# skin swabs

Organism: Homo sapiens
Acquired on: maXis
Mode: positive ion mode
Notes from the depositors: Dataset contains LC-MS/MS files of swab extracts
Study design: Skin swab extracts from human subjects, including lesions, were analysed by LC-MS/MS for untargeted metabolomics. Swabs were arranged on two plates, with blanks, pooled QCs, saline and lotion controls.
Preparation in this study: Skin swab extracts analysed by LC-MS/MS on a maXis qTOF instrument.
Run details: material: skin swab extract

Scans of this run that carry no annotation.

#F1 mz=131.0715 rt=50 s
113.0606 = 100 | 131.0717 = 100 | 113.9657 = 41 | 112.9587 = 30 | 86.0976 = 24

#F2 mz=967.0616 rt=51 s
922.0090 = 100 | 923.0041 = 19 | 789.9864 = 14 | 228.1246 = 5 | 677.9705 = 4 | 299.9375 = 3 | 565.9545 = 3 | 567.0175 = 3 | 250.9161 = 3 | 551.8972 = 3

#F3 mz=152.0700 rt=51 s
152.0710 = 100 | 135.1003 = 20

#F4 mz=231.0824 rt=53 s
231.0836 = 100 | 215.0022 = 15 | 213.0745 = 9 | 188.0103 = 5 | 174.0488 = 2

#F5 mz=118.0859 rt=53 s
118.0877 = 100 | 101.0580 = 16 | 100.0228 = 9

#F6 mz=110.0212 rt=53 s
110.0193 = 100 | 90.9039 = 67 | 87.0028 = 66 | 102.0321 = 63

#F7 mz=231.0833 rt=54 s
231.0862 = 100 | 118.9722 = 10 | 214.0758 = 7 | 143.9906 = 5 | 195.9668 = 3

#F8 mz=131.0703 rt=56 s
131.0727 = 100 | 113.0621 = 72 | 113.9636 = 26

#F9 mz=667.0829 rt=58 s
622.0247 = 100 | 623.0214 = 16 | 227.9264 = 12 | 393.9714 = 9 | 613.8110 = 7 | 541.0138 = 6 | 224.8979 = 6 | 622.0928 = 5 | 287.9494 = 5 | 247.9902 = 5

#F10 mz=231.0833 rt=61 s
231.0815 = 100 | 197.1205 = 18 | 159.9675 = 16

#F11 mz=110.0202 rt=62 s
98.5134 = 100 | 110.0207 = 99 | 81.5225 = 27 | 99.0135 = 22 | 96.3867 = 4

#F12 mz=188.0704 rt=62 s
188.0731 = 100 | 97.9728 = 16 | 146.0644 = 16 | 109.0673 = 14 | 144.0817 = 13 | 170.0624 = 11 | 145.9553 = 9 | 144.0393 = 9

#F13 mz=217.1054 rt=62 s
217.1028 = 100 | 159.9541 = 34 | 137.0954 = 32 | 133.9264 = 31 | 123.9487 = 28 | 98.8919 = 4

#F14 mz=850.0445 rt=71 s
808.0033 = 100 | 383.0414 = 21 | 226.1091 = 21 | 547.6816 = 20 | 524.9741 = 16 | 539.7619 = 16 | 551.9179 = 14 | 676.0088 = 14 | 212.9123 = 13 | 689.7692 = 12

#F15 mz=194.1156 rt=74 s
194.1176 = 100 | 135.0412 = 35 | 157.1065 = 31 | 170.9804 = 31 | 157.9978 = 25 | 128.9888 = 24

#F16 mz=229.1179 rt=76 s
186.9584 = 100 | 116.0713 = 65 | 127.0378 = 56 | 183.1176 = 49 | 138.0860 = 47 | 145.9302 = 43 | 204.9962 = 38 | 211.0888 = 36 | 159.9716 = 34

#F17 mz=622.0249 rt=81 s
622.0290 = 100 | 477.9821 = 11 | 540.0063 = 7 | 228.9096 = 5 | 248.9150 = 4 | 170.9680 = 4 | 269.9511 = 3 | 324.1524 = 3 | 188.0788 = 3 | 290.0060 = 3

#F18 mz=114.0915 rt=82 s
114.0920 = 100 | 113.0585 = 21 | 114.0720 = 17

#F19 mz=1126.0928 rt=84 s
205.0959 = 100 | 921.9886 = 50 | 206.0910 = 43 | 188.0859 = 35 | 529.0828 = 26 | 945.7505 = 24 | 806.4596 = 22 | 921.8688 = 22 | 660.7145 = 18 | 908.9720 = 16

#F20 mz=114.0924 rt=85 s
114.0922 = 100 | 95.0080 = 24

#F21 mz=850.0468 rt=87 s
807.9955 = 100 | 675.9742 = 24 | 543.9550 = 18 | 736.6503 = 17 | 808.9944 = 16 | 229.1199 = 16 | 326.8126 = 14 | 563.9581 = 12 | 601.8468 = 12 | 369.9282 = 12

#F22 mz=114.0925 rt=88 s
114.0912 = 100 | 97.0723 = 12

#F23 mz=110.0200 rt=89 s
110.0224 = 100 | 87.0069 = 30 | 98.0184 = 30

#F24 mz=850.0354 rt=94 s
808.0020 = 100 | 441.9341 = 26 | 646.7516 = 23 | 208.0946 = 22 | 807.9002 = 21 | 320.9413 = 20 | 696.0003 = 20 | 758.8134 = 20 | 538.1725 = 17 | 406.8682 = 17

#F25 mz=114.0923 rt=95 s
114.0903 = 100 | 113.9663 = 15 | 114.0330 = 14

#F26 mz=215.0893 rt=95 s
215.0866 = 100 | 133.9278 = 38 | 181.1102 = 30 | 131.9279 = 20 | 140.8997 = 20 | 149.9465 = 19

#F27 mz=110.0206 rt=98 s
89.5066 = 100 | 98.5170 = 49 | 110.0195 = 31

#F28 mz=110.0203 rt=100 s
98.5125 = 100 | 90.0059 = 39 | 110.0226 = 36 | 89.5075 = 34

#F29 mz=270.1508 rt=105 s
253.1319 = 100 | 87.1024 = 33 | 191.0969 = 25 | 142.0477 = 25 | 133.0906 = 22 | 207.1220 = 20 | 84.9586 = 20 | 117.0895 = 17 | 229.2113 = 10

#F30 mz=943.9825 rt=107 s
943.9924 = 100 | 228.1202 = 27 | 650.2653 = 26 | 842.7426 = 23 | 826.5660 = 21 | 544.0014 = 19 | 564.4760 = 16 | 838.8880 = 15 | 874.7628 = 15 | 422.8579 = 14

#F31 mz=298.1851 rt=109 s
253.1291 = 100 | 239.2405 = 40 | 147.0668 = 35 | 163.0919 = 21 | 283.1719 = 17 | 253.1735 = 16 | 132.0781 = 16 | 251.0536 = 16 | 222.2019 = 15 | 252.1496 = 15

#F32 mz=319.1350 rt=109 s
204.0679 = 100 | 283.2135 = 75 | 303.1461 = 72 | 176.1003 = 59 | 231.8121 = 41

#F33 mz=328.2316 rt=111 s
283.1775 = 100 | 328.2365 = 56 | 290.0764 = 31 | 247.1154 = 23 | 283.0957 = 22 | 246.8643 = 19 | 226.1215 = 17 | 211.0095 = 16 | 265.1219 = 16 | 284.1784 = 6

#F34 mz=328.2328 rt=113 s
283.1779 = 100 | 328.2314 = 51 | 131.0852 = 20 | 267.2646 = 19 | 184.8920 = 14 | 154.0861 = 11 | 297.1516 = 11 | 286.0427 = 10 | 311.1301 = 8 | 283.3014 = 3

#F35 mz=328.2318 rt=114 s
328.2343 = 100 | 283.1772 = 96 | 283.2230 = 13 | 311.1840 = 11 | 133.0892 = 11 | 284.1861 = 10 | 106.0507 = 10 | 164.9257 = 9 | 195.1260 = 9 | 311.1449 = 8

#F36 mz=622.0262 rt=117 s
622.0280 = 100 | 540.0054 = 11 | 393.9803 = 7 | 331.9525 = 6 | 413.9785 = 6 | 297.2489 = 5 | 476.0025 = 4 | 289.9430 = 4 | 327.9805 = 4 | 267.9433 = 3

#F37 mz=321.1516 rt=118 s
321.1518 = 100 | 319.1328 = 51 | 303.1407 = 28 | 142.1211 = 13 | 191.0911 = 11 | 249.1709 = 9 | 261.1340 = 8 | 319.2186 = 5 | 304.1392 = 4

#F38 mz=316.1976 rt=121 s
263.1495 = 100 | 216.1249 = 61 | 297.1565 = 60 | 199.1815 = 41 | 159.0413 = 36 | 287.1505 = 36 | 204.1407 = 33 | 297.2043 = 31 | 263.2311 = 30 | 87.0432 = 29

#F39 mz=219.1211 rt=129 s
219.1231 = 100 | 117.0692 = 24 | 89.0572 = 21 | 167.0683 = 18

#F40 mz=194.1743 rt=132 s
139.9453 = 100 | 138.0687 = 95 | 98.9867 = 62

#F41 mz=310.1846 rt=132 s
310.1826 = 100 | 282.1873 = 42 | 103.0401 = 19 | 226.9917 = 11 | 308.6757 = 11 | 294.1046 = 10 | 236.0883 = 10 | 220.0852 = 10 | 116.0729 = 9 | 197.0543 = 8

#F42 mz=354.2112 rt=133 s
204.1241 = 100 | 160.0923 = 60 | 336.2006 = 53 | 220.1536 = 25 | 292.1762 = 24 | 310.1752 = 23 | 313.2039 = 19 | 312.9902 = 17 | 345.1748 = 17 | 326.2121 = 16

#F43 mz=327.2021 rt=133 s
327.2046 = 100 | 283.1736 = 52 | 89.0604 = 42 | 239.1517 = 38 | 131.0700 = 37 | 133.0845 = 34 | 310.0912 = 33 | 311.1339 = 21 | 285.3445 = 19 | 310.1930 = 19

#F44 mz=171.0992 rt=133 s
171.1017 = 100 | 128.9480 = 19 | 125.9834 = 15

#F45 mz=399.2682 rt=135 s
354.2136 = 100 | 204.1221 = 64 | 160.0948 = 35 | 336.1966 = 13 | 355.2129 = 11 | 248.1525 = 9 | 176.1293 = 8 | 292.1852 = 8 | 103.0593 = 7 | 209.9021 = 7

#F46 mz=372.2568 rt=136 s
372.2583 = 100 | 327.2025 = 92 | 354.2115 = 22 | 177.1096 = 18 | 133.0847 = 13 | 328.2133 = 8 | 103.0407 = 7 | 355.1642 = 6 | 248.1499 = 6 | 160.0974 = 6

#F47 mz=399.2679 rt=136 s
354.2136 = 100 | 248.1512 = 60 | 355.2166 = 48 | 293.1742 = 45 | 204.1226 = 43 | 283.1767 = 42 | 345.1273 = 42 | 362.1245 = 36 | 282.1878 = 35 | 178.1123 = 33

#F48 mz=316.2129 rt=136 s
198.1485 = 100 | 316.2122 = 66 | 199.1443 = 54 | 212.1612 = 20 | 175.1150 = 19 | 120.0655 = 16 | 263.1504 = 13

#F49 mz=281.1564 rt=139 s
263.1507 = 100 | 177.1090 = 78 | 89.0669 = 19 | 237.1319 = 16 | 281.1571 = 16 | 238.1393 = 12 | 133.0803 = 11 | 272.9112 = 9 | 269.8399 = 8

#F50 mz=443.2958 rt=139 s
398.2358 = 100 | 204.1215 = 31 | 399.2370 = 26 | 160.0977 = 21 | 370.2415 = 20 | 378.2097 = 18 | 197.1200 = 15 | 383.2495 = 14 | 399.1996 = 13 | 248.1506 = 13

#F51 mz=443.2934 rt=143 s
398.2376 = 100 | 248.1516 = 31 | 292.1744 = 24 | 399.2386 = 24 | 370.2430 = 22 | 204.1242 = 20 | 380.2303 = 15 | 160.0982 = 10 | 428.2465 = 8 | 381.2263 = 6

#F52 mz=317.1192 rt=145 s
212.1646 = 100 | 213.1659 = 19 | 219.1310 = 13 | 243.1992 = 13

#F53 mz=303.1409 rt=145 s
303.1425 = 100 | 120.0792 = 32 | 213.1230 = 24 | 188.0695 = 22 | 177.0745 = 21 | 211.1177 = 17 | 301.1028 = 17 | 240.1942 = 14 | 197.1335 = 14 | 203.9906 = 9

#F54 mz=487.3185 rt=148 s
442.2635 = 100 | 443.2658 = 24 | 336.1966 = 22 | 248.1482 = 19 | 424.2532 = 17 | 450.1913 = 15 | 204.1258 = 14 | 160.0966 = 13 | 292.1800 = 13 | 485.2760 = 12

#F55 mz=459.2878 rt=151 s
442.2634 = 100 | 443.2664 = 26 | 204.1219 = 23 | 248.1519 = 15 | 292.1773 = 11 | 336.2033 = 11 | 412.2528 = 9 | 424.2548 = 7 | 160.0961 = 6 | 380.2239 = 6

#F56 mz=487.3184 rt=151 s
442.2630 = 100 | 443.2674 = 30 | 248.1512 = 21 | 292.1798 = 12 | 336.2037 = 8 | 414.2646 = 6 | 487.3230 = 6 | 485.7342 = 5 | 424.2561 = 5 | 472.2593 = 5

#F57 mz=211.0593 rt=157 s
149.0252 = 100 | 150.0265 = 14 | 193.0604 = 13 | 167.0364 = 8 | 211.0565 = 6 | 183.0390 = 5

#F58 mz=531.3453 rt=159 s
486.2914 = 100 | 487.2872 = 34 | 516.3068 = 26 | 292.1744 = 20 | 248.1488 = 18 | 204.1240 = 15 | 380.2266 = 15 | 234.1349 = 14 | 441.2615 = 9 | 485.0851 = 8

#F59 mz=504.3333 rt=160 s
504.3370 = 100 | 459.2783 = 18 | 486.2901 = 14 | 460.2822 = 10 | 133.0870 = 8 | 487.2921 = 4 | 177.1144 = 3 | 265.1597 = 3 | 218.1413 = 3 | 131.0699 = 2

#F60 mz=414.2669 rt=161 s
414.2676 = 100 | 351.2067 = 40 | 295.1668 = 25 | 333.1726 = 24 | 131.0706 = 23 | 257.1425 = 20 | 371.2279 = 19 | 265.1544 = 19 | 215.1382 = 18 | 396.2143 = 18
